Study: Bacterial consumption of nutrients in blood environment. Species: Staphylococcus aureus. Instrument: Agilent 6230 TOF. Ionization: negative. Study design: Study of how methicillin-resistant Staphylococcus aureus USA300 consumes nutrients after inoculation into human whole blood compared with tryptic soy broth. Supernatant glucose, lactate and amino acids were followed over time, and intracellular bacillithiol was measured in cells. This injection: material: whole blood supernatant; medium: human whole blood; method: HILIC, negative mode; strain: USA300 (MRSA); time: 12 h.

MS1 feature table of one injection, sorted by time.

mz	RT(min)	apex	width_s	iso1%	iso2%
330.917	12.20	6.2e3	5	-	-
173.830	12.21	2.6e4	22	-	-
590.834	12.21	9.6e3	65	-	-
522.851	12.21	8.7e3	60	-	-
658.820	12.21	6.6e3	11	-	-
420.893	12.26	8.6e3	58	-	-
192.923	12.26	7.1e3	23	-	-
197.854	12.26	6.3e3	5	-	-
252.842	12.26	6.2e3	15	-	-
267.938	12.28	6.0e3	16	-	-
362.918	12.30	6.4e3	8	-	-
720.789	12.30	6.0e3	30	-	-
284.929	12.31	2.5e4	39	-	-
1022.652	12.31	8.7e3	26	-	-
318.912	12.31	5.9e3	11	-	-
316.921	12.33	8.3e3	25	-	-
190.950	12.33	6.8e3	9	-	-
294.943	12.35	7.8e3	29	-	-
684.814	12.35	5.9e3	17	-	-
294.887	12.36	9.1e3	7	-	-
252.903	12.36	5.9e3	12	-	-
564.830	12.38	1.5e4	46	-	-
548.849	12.38	1.4e4	51	39	-
460.877	12.38	8.7e3	49	-	-
668.791	12.38	7.1e3	51	-	-
198.922	12.38	6.4e3	14	-	-
622.810	12.38	6.1e3	6	-	-
314.920	12.38	5.8e3	25	-	-
258.936	12.40	1.7e4	35	-	-
408.875	12.40	1.2e4	32	-	-
632.816	12.41	1.4e4	48	33	-
486.878	12.43	1.6e4	55	-	-
538.832	12.43	1.1e4	44	27	-
392.895	12.43	1.1e4	61	-	-
254.934	12.43	8.4e3	8	-	-
212.962	12.43	8.0e3	7	-	-
694.788	12.43	7.4e3	40	-	-
652.805	12.43	7.4e3	59	-	-
502.858	12.45	2.4e4	59	-	-
175.960	12.45	1.7e4	58	-	-
278.910	12.45	9.5e3	35	-	-
736.773	12.45	7.6e3	40	-	-
720.788	12.45	6.2e3	18	-	-
654.806	12.45	5.8e3	36	-	-
658.816	12.46	6.6e3	40	-	-
334.917	12.48	1.0e4	29	-	-
408.876	12.50	1.1e4	13	-	-
262.936	12.50	1.0e4	15	-	-
678.805	12.50	7.0e3	45	-	-
418.892	12.53	3.0e4	52	25	-
518.841	12.53	8.8e3	34	-	-
1038.003	12.53	8.2e3	19	-	-
616.835	12.55	1.1e4	53	-	-
636.802	12.55	5.8e3	27	-	-
542.847	12.58	5.8e3	26	-	-
283.934	12.60	7.1e3	39	-	-
638.822	12.60	6.9e3	37	-	-
388.888	12.63	9.0e3	63	-	-
414.884	12.65	1.0e4	144	-	-
190.889	12.66	8.9e3	5	-	-
283.936	12.66	7.9e3	51	-	-
276.946	12.66	7.3e3	9	-	-
110.984	12.68	1.3e4	38	-	-
378.138	12.68	9.7e3	7	-	-
528.862	12.68	5.9e3	17	-	-
350.922	12.70	9.6e3	50	-	-
346.905	12.70	8.4e3	44	-	-
182.978	12.70	7.6e3	33	-	-
246.948	12.70	7.6e3	13	-	-
250.851	12.70	6.7e3	8	-	-
181.975	12.71	1.9e4	30	-	-
248.848	12.71	8.4e3	19	-	-
346.900	12.71	8.3e3	58	-	-
508.862	12.71	6.7e3	72	-	-
424.900	12.73	7.7e3	12	-	-
184.949	12.75	8.4e3	26	-	-
612.828	12.75	7.9e3	55	-	-
220.961	12.76	1.6e4	65	-	-
168.959	12.76	1.0e4	25	-	-
402.901	12.76	9.2e3	17	-	-
171.834	12.78	1.2e4	22	-	-
268.936	12.78	1.0e4	49	-	-
186.963	12.78	9.3e3	38	-	-
396.906	12.78	6.8e3	15	-	-
482.871	12.78	6.8e3	39	-	-
194.963	12.78	6.3e3	16	-	-
516.845	12.78	6.2e3	8	-	-
370.914	12.78	6.1e3	24	-	-
272.945	12.80	1.4e4	12	-	-
386.897	12.80	1.2e4	41	-	-
1021.577	12.80	1.1e4	7	-	-
189.958	12.80	7.2e3	31	-	-
554.844	12.80	7.2e3	8	-	-
362.916	12.80	6.1e3	5	-	-
306.935	12.81	2.9e4	41	-	-
412.892	12.81	1.2e4	43	-	-
292.937	12.83	1.8e4	72	16	-
262.942	12.83	9.9e3	15	-	-
267.941	12.83	8.0e3	27	-	-
538.833	12.83	7.2e3	31	-	-
398.899	12.83	6.9e3	8	-	-
480.866	12.83	6.4e3	12	-	-
616.822	12.83	5.9e3	12	-	-
291.942	12.85	9.1e3	37	-	-
416.876	12.85	7.6e3	25	-	-
408.885	12.86	7.6e3	22	-	-
278.941	12.86	6.4e3	11	-	-
258.931	12.88	1.2e4	35	-	-
358.920	12.88	9.9e3	60	-	-
376.898	12.88	7.4e3	20	-	-
254.939	12.90	3.0e4	22	-	-
205.957	12.91	9.4e3	29	-	-
402.895	12.91	9.0e3	15	-	-
262.946	12.91	8.2e3	7	-	-
528.851	12.91	6.6e3	20	-	-
324.927	12.93	1.9e4	51	-	-
164.835	12.93	1.2e4	21	-	-
410.894	12.93	8.7e3	58	-	-
275.947	12.93	7.3e3	29	-	-
382.898	12.93	6.1e3	40	-	-
314.925	12.95	3.2e4	52	-	-
340.925	12.95	1.4e4	49	-	-
342.926	12.95	1.0e4	46	-	-
460.871	12.95	6.8e3	15	-	-
454.867	12.95	5.9e3	16	-	-
334.921	12.96	2.0e4	58	-	-
400.902	12.96	7.9e3	41	-	-
254.946	12.98	3.0e4	7	-	-
232.947	12.98	2.3e4	7	-	-
536.839	12.98	5.8e3	34	-	-
250.946	13.00	2.9e4	43	-	-
308.931	13.00	1.8e4	90	-	-
318.920	13.00	1.2e4	46	-	-
162.962	13.00	1.0e4	37	-	-
268.938	13.00	9.9e3	27	-	-
360.913	13.00	7.8e3	57	-	-
376.904	13.00	7.7e3	49	-	-
482.864	13.00	7.1e3	15	-	-
239.943	13.00	6.8e3	28	-	-
315.925	13.00	5.9e3	76	-	-
432.871	13.00	5.8e3	38	-	-
326.916	13.01	1.2e4	79	-	-
410.891	13.01	8.0e3	84	-	-
223.949	13.01	7.3e3	25	-	-
378.136	13.01	6.7e3	7	-	-
276.946	13.03	1.2e4	21	-	-
252.949	13.03	6.4e3	18	-	-
366.912	13.03	6.1e3	9	-	-
316.928	13.05	2.7e4	47	-	-
224.944	13.05	1.6e4	33	-	-
1021.628	13.05	1.0e4	6	-	-
299.933	13.05	9.5e3	43	-	-
416.891	13.05	6.2e3	9	-	-
466.864	13.05	6.0e3	17	-	-
300.923	13.06	2.4e4	54	19	38
212.963	13.06	1.7e4	178	-	-
178.961	13.06	1.5e4	13	-	-
322.913	13.06	5.9e3	28	-	-
144.923	13.08	1.8e4	87	-	-
205.959	13.08	7.5e3	35	-	-
474.860	13.08	6.5e3	50	-	-
217.014	13.08	5.8e3	9	-	-
213.018	13.10	8.3e3	14	-	-
464.850	13.11	6.0e3	24	-	-
176.957	13.15	1.2e4	79	-	-
416.902	13.15	6.3e3	6	-	-
368.900	13.15	6.0e3	26	-	-
394.895	13.16	9.0e3	186	-	-
374.909	13.16	7.5e3	38	-	-
362.908	13.16	7.4e3	15	-	-
190.951	13.16	7.4e3	16	-	-
398.892	13.16	7.3e3	41	-	-
424.890	13.16	6.5e3	25	-	-
110.993	13.16	6.1e3	15	-	-
498.863	13.16	6.0e3	18	-	-
168.978	13.16	5.8e3	21	-	-
276.943	13.18	9.2e3	27	-	-
127.987	13.18	7.2e3	24	-	-
262.928	13.18	6.5e3	14	-	-
287.952	13.21	6.0e3	8	-	-
194.967	13.23	1.9e4	19	-	-
959.992	13.25	6.8e3	191	-	-
462.870	13.25	5.8e3	37	-	-
358.916	13.26	8.5e3	33	-	-
356.913	13.28	1.1e4	30	-	-
302.915	13.30	8.7e3	52	-	-
460.864	13.30	7.0e3	15	-	-
544.839	13.30	6.5e3	21	-	-
178.845	13.30	6.4e3	18	-	-
408.893	13.33	8.2e3	66	-	-
1037.997	13.36	8.9e3	11	-	-
434.870	13.36	6.0e3	32	-	-
362.914	13.38	7.5e3	12	-	-
175.965	13.38	7.2e3	7	-	-
392.895	13.41	7.3e3	82	-	-
127.988	13.41	5.8e3	14	-	-
216.020	13.43	8.4e3	75	-	-
392.892	13.43	7.3e3	8	-	-
368.896	13.45	7.0e3	15	-	-
338.907	13.45	5.9e3	39	-	-
